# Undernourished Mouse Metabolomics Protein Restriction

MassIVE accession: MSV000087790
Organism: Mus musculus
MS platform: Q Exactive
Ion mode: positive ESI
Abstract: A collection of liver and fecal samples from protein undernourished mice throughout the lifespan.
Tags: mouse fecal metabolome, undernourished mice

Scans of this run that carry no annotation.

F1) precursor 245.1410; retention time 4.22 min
strong (>30%): 72.0814 86.0972 93.0706 121.1023 146.1190 245.1406
medium (5-30%): 79.0549 95.0864 139.1134 227.1295

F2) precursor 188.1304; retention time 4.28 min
strong (>30%): 111.0816 125.0972 153.0925
medium (5-30%): 55.0549 69.0704 83.0863 93.0706 107.0864 115.0333 171.1026

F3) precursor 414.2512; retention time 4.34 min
strong (>30%): 107.0501 122.0976 123.1011 182.1195 183.1229 307.2042 308.2078 414.2500
medium (5-30%): 181.1072 248.1855

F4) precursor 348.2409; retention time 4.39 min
strong (>30%): 71.0498 107.0866 137.0976 205.1602 223.1710 285.1135
medium (5-30%): 81.0706 109.0658 109.1022 126.0232

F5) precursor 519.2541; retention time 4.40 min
strong (>30%): 138.0926 272.1305
medium (5-30%): 107.0503 123.0453 154.0880 254.1191 260.1298 288.1249 382.1683 519.2521

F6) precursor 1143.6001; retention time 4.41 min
strong (>30%): 70.0658 155.0829 284.1271
medium (5-30%): 72.0815 84.0454 86.0970 102.0559 127.0877 186.1252 397.2079

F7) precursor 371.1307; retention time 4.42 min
strong (>30%): 166.0878
medium (5-30%): 106.0659 148.0770 291.1728
weak (<5%): 273.1624

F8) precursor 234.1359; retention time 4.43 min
strong (>30%): 111.0450 155.0717 173.0823 217.1089
medium (5-30%): 55.0550 83.0498 89.0606 101.0606 199.0981
weak (<5%): 129.0558

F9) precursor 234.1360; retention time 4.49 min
strong (>30%): 111.0451 155.0713 173.0821 217.1090
medium (5-30%): 55.0550 83.0499 89.0603 101.0605 129.0556 199.0985

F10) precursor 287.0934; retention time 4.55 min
strong (>30%): 147.0455 167.0356 287.0936
medium (5-30%): 55.0550 91.0549 111.0450 113.0604 119.0503 121.0656 121.1024

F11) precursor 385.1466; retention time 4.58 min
strong (>30%): 180.1035 303.1729
medium (5-30%): 120.0819 124.0769 138.0926
weak (<5%): 121.0897

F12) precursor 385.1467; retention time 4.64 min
strong (>30%): 180.1035 303.1729
medium (5-30%): 120.0818 124.0769 138.0929
weak (<5%): 96.0815 121.0897 162.0926 243.1511

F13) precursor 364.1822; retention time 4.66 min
strong (>30%): 79.0549 126.0231 193.1601 221.1554 346.1718
medium (5-30%): 67.0549 81.0705 95.0863 97.0656 99.0813

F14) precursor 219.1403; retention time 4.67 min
strong (>30%): 177.0925 219.1400
medium (5-30%): 121.0658 131.0865 135.0452 149.0609 149.0977 163.0766 164.0847 203.1449

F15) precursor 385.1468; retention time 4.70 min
strong (>30%): 180.1035 303.1730
medium (5-30%): 120.0819 124.0768 138.0924
weak (<5%): 121.0897

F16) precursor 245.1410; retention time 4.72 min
strong (>30%): 93.0709 121.1024 245.1401
medium (5-30%): 69.0705 79.0548 81.0708 135.1178 139.1132 163.1132 181.1243

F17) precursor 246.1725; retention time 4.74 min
strong (>30%): 81.0705 107.0865 109.0658 123.1181 135.0816 169.0875 193.1240 211.1351
medium (5-30%): 123.0815 229.1456

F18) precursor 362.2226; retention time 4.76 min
strong (>30%): 67.0549 69.0706 79.0549 81.0706 93.0707 95.0865 97.0656 137.0974 291.1983 309.2089

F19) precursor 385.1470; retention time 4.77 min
strong (>30%): 180.1035 303.1725
medium (5-30%): 107.0502 120.0816 124.0768 138.0925
weak (<5%): 134.0977 249.0323

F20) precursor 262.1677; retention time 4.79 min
strong (>30%): 57.0343 99.0815 113.0606 127.0765 227.1293
medium (5-30%): 81.0705 109.1022 163.1132 181.1247 185.1186

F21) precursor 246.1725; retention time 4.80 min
strong (>30%): 81.0707 107.0865 109.0658 123.1179 135.0817 169.0877 193.1241 211.1346 229.1455
medium (5-30%): 183.1396

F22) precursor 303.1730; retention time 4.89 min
strong (>30%): 124.0769 180.1035
medium (5-30%): 120.0819 121.0896 138.0922 303.1732
weak (<5%): 107.0503

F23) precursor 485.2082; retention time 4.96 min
strong (>30%): 243.0896 378.1563
medium (5-30%): 172.0884 216.0790 244.0974 379.1633
weak (<5%): 257.1053

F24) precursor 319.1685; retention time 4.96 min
strong (>30%): 148.0771 166.0879 194.0830
medium (5-30%): 79.0549 93.0709 106.0662 134.0612 176.0721 273.1617 301.1568

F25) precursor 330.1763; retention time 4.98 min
strong (>30%): 93.0707 95.0863 107.0865 109.1022 121.1024 149.1339 205.1604
medium (5-30%): 69.0705 81.0707 126.0231

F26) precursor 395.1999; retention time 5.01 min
strong (>30%): 212.1087 226.1243 271.1223 272.1302 395.1995
medium (5-30%): 120.0818 121.0894 124.0767 198.0931 254.1201

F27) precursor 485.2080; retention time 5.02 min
strong (>30%): 243.0897 378.1561
medium (5-30%): 172.0883 216.0787 244.0975 379.1653
weak (<5%): 133.1023

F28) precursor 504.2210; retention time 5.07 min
strong (>30%): 379.1352
medium (5-30%): 105.0345 107.0503 108.0817 148.0776 212.1084 226.1244 254.1198
weak (<5%): 81.0708 122.0977

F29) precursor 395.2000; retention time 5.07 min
strong (>30%): 212.1090 226.1246 271.1226 272.1302 395.1995
medium (5-30%): 120.0820 124.0770 198.0928 254.1194 270.1144

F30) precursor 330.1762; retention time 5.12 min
strong (>30%): 81.0706 93.0707 95.0865 107.0865 109.1021 121.1023 149.1340 205.1606
medium (5-30%): 126.0228 187.1497
